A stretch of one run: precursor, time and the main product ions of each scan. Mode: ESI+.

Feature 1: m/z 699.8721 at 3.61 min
115.088 = 70
181.051 = 70
335.091 = 62
354.128 = 65
393.194 = 70
507.928 = 62
550.061 = 65
556.089 = 67
574.797 = 73
641.174 = 73
651.364 = 68
654.604 = 78
656.382 = 75
688.387 = 100
688.889 = 63
696.421 = 76
697.803 = 94
697.867 = 78

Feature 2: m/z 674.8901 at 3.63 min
89.091 = 61
140.048 = 54
151.038 = 61
160.072 = 62
243.119 = 58
255.083 = 59
272.156 = 80
310.105 = 53
311.150 = 85
369.206 = 53
500.781 = 61
570.330 = 55
577.247 = 57
577.630 = 100
584.837 = 61
603.270 = 57
671.867 = 65
673.369 = 59

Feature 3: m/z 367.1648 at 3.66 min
91.975 = 20
124.992 = 19
183.101 = 21
183.155 = 21
196.141 = 19
227.989 = 24
245.131 = 20
249.126 = 24
249.148 = 22
251.119 = 18
255.045 = 20
257.189 = 29
267.878 = 22
305.253 = 23
328.821 = 30
365.132 = 58
365.196 = 100
365.229 = 25

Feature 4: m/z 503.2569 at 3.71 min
143.069 = 43
234.081 = 42
256.882 = 52
279.198 = 29
290.063 = 43
291.067 = 27
313.169 = 41
326.156 = 34
371.174 = 54
399.041 = 41
421.174 = 47
442.991 = 36
468.214 = 30
481.254 = 35
491.379 = 60
501.240 = 51
501.744 = 51
503.262 = 100

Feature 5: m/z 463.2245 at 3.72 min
107.051 = 65
120.081 = 61
123.044 = 59
131.049 = 45
133.098 = 68
180.891 = 51
223.997 = 67
248.044 = 55
250.145 = 47
252.129 = 65
284.165 = 53
301.187 = 60
307.161 = 53
307.890 = 52
349.212 = 59
350.176 = 55
417.209 = 100
461.242 = 45

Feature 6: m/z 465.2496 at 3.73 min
107.049 = 100
120.081 = 35
135.043 = 42
136.947 = 35
187.116 = 35
213.100 = 53
219.115 = 35
259.098 = 48
307.175 = 50
332.165 = 34
349.170 = 36
353.162 = 34
374.187 = 57
408.680 = 35
420.133 = 35
435.504 = 42
463.248 = 44
465.246 = 34

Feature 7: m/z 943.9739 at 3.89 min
120.986 = 81
237.124 = 76
260.956 = 61
261.123 = 65
304.099 = 63
385.126 = 79
471.152 = 68
491.154 = 63
554.350 = 65
664.223 = 60
695.130 = 71
778.565 = 84
815.064 = 58
886.190 = 76
911.363 = 100
935.683 = 69
936.797 = 100
940.175 = 82

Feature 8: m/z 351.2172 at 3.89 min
142.054 = 24
183.066 = 15
183.106 = 17
188.095 = 22
286.313 = 18
295.166 = 15
301.087 = 24
310.122 = 9
311.182 = 14
317.278 = 8
336.035 = 18
346.225 = 17
349.160 = 14
349.192 = 20
349.274 = 15
351.212 = 100

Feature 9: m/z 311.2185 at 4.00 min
84.958 = 34
124.035 = 25
128.108 = 31
135.122 = 25
155.029 = 29
157.057 = 33
173.135 = 24
209.158 = 25
211.134 = 25
211.174 = 100
225.116 = 25
230.121 = 39
251.005 = 25
271.129 = 31
275.208 = 30
276.199 = 27
295.173 = 31
309.170 = 38

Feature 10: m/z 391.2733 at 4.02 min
123.077 = 74
149.019 = 68
183.098 = 59
230.949 = 53
231.129 = 60
251.119 = 57
274.921 = 59
281.951 = 35
340.123 = 54
341.144 = 60
343.191 = 50
349.205 = 65
353.083 = 38
373.209 = 97
374.221 = 43
375.084 = 65
389.203 = 66
389.242 = 100

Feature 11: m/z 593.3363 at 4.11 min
107.090 = 51
207.137 = 46
245.115 = 53
296.124 = 42
313.161 = 50
329.085 = 40
368.113 = 44
417.156 = 43
421.174 = 42
451.218 = 32
466.300 = 36
525.207 = 48
561.617 = 42
590.786 = 37
590.931 = 35
591.192 = 57
591.294 = 100
593.332 = 37

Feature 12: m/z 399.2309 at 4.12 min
84.083 = 29
120.059 = 25
161.094 = 37
193.118 = 30
270.923 = 31
295.108 = 33
303.180 = 42
309.117 = 34
332.952 = 31
335.131 = 29
344.202 = 37
356.179 = 25
361.253 = 29
365.179 = 25
388.123 = 29
396.219 = 34
397.182 = 33
399.235 = 100

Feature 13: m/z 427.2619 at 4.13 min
137.063 = 46
187.152 = 37
223.137 = 42
229.150 = 34
240.063 = 65
255.064 = 34
317.211 = 26
353.835 = 25
357.194 = 35
375.219 = 43
377.103 = 24
390.059 = 34
411.384 = 58
424.286 = 37
425.185 = 32
425.249 = 31
425.286 = 51
427.258 = 100

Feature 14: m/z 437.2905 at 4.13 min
151.038 = 41
162.063 = 34
199.129 = 43
249.149 = 39
277.067 = 38
301.108 = 43
313.225 = 43
337.156 = 31
365.787 = 31
368.228 = 39
369.179 = 31
391.034 = 56
392.949 = 40
398.258 = 35
420.202 = 37
435.180 = 39
435.208 = 31
437.285 = 100

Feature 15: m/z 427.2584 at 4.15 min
91.038 = 78
157.050 = 94
158.966 = 41
255.058 = 29
262.131 = 43
299.191 = 100
330.969 = 47
349.101 = 82
350.124 = 73
352.986 = 27
371.263 = 59
385.036 = 55
386.232 = 53
407.173 = 63
424.295 = 96
425.209 = 84
425.252 = 69

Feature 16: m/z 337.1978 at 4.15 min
98.064 = 28
161.059 = 26
162.943 = 15
170.953 = 22
234.185 = 56
235.188 = 30
264.158 = 19
265.094 = 22
282.222 = 28
291.159 = 16
314.918 = 16
317.176 = 19
317.218 = 26
319.196 = 20
334.782 = 26
335.169 = 24
335.228 = 28
337.199 = 100

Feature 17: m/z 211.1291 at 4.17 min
123.046 = 43
131.976 = 35
149.136 = 33
154.997 = 44
167.999 = 42
181.089 = 32
190.931 = 41
194.170 = 30
195.142 = 30
209.078 = 20
209.190 = 37
211.131 = 100

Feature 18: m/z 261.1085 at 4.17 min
143.997 = 29
159.137 = 21
159.931 = 20
162.010 = 22
177.929 = 13
178.955 = 21
206.985 = 7
217.939 = 12
245.028 = 16
259.139 = 17
261.108 = 100

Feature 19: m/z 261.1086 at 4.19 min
162.086 = 9
175.118 = 3
197.135 = 14
199.012 = 15
199.804 = 12
202.101 = 10
205.219 = 14
216.800 = 20
219.932 = 5
241.054 = 9
241.091 = 10
241.954 = 12
244.057 = 13
259.194 = 12
261.110 = 100

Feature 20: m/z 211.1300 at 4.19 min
125.986 = 36
131.088 = 41
133.142 = 22
165.089 = 36
171.094 = 30
177.168 = 21
195.134 = 28
209.075 = 28
209.119 = 76
209.158 = 26
211.133 = 100

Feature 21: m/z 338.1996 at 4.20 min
81.029 = 57
200.088 = 68
234.925 = 40
243.100 = 64
257.109 = 60
286.097 = 91
332.212 = 100
334.388 = 77

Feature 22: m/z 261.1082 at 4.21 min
95.070 = 7
125.059 = 6
127.043 = 4
137.077 = 5
154.054 = 8
175.076 = 7
181.875 = 5
190.810 = 7
203.038 = 6
215.066 = 4
217.947 = 7
221.032 = 4
224.131 = 3
224.182 = 4
231.842 = 9
246.148 = 5
259.153 = 6
261.109 = 100

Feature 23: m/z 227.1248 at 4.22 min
95.081 = 31
139.173 = 24
154.056 = 25
157.894 = 15
166.941 = 19
170.085 = 27
206.949 = 35
208.172 = 26
208.943 = 12
209.187 = 28
211.196 = 27
216.938 = 22
227.125 = 100

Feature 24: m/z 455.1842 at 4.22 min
125.090 = 14
155.088 = 13
209.046 = 11
228.121 = 15
243.104 = 10
253.113 = 10
257.122 = 13
258.137 = 17
277.097 = 11
277.816 = 13
337.080 = 13
357.443 = 13
359.262 = 14
411.065 = 19
413.259 = 13
452.267 = 10
453.263 = 11
455.186 = 100

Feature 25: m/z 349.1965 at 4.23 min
98.935 = 28
102.057 = 43
120.138 = 13
167.069 = 32
204.846 = 26
237.105 = 23
239.089 = 41
260.892 = 41
313.909 = 39
347.151 = 40
347.188 = 23
347.229 = 35
349.198 = 100

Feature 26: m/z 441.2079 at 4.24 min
169.082 = 21
191.974 = 18
223.128 = 18
241.112 = 16
243.225 = 16
244.116 = 16
261.152 = 15
288.158 = 14
305.148 = 16
316.003 = 18
357.228 = 16
370.799 = 14
410.859 = 18
417.901 = 17
419.232 = 14
425.145 = 15
439.228 = 16
441.206 = 100

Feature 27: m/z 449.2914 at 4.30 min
99.044 = 37
128.063 = 46
139.046 = 51
155.073 = 48
179.075 = 36
192.968 = 62
221.120 = 49
243.159 = 37
243.933 = 49
261.104 = 48
288.184 = 46
299.087 = 49
315.003 = 45
361.101 = 50
399.243 = 41
413.211 = 51
429.020 = 41
447.294 = 100

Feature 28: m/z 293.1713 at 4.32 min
125.099 = 100
151.116 = 67
157.097 = 68
175.137 = 77
185.129 = 74
212.969 = 77
212.995 = 53
218.888 = 63
233.111 = 93
254.130 = 79
276.960 = 19
278.210 = 91
291.125 = 75
291.158 = 79

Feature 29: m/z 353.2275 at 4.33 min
79.062 = 24
105.067 = 23
109.097 = 28
121.106 = 23
187.887 = 8
206.985 = 25
215.139 = 25
239.132 = 25
266.219 = 27
267.051 = 22
283.089 = 16
311.192 = 31
315.186 = 26
320.160 = 20
328.111 = 10
351.179 = 20
351.211 = 23
353.227 = 100

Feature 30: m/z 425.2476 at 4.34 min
129.093 = 57
189.224 = 83
209.262 = 51
211.100 = 59
223.096 = 65
239.065 = 68
294.073 = 100
301.225 = 54
309.194 = 51
331.218 = 62
343.205 = 58
353.207 = 65
365.224 = 48
381.265 = 52
387.230 = 46
389.324 = 75
391.227 = 57
425.251 = 70

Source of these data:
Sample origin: Homo sapiens
Mass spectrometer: maXis
Preparation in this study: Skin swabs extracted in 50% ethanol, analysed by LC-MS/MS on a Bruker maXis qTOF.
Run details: time: day 1; material: facial skin swab
Data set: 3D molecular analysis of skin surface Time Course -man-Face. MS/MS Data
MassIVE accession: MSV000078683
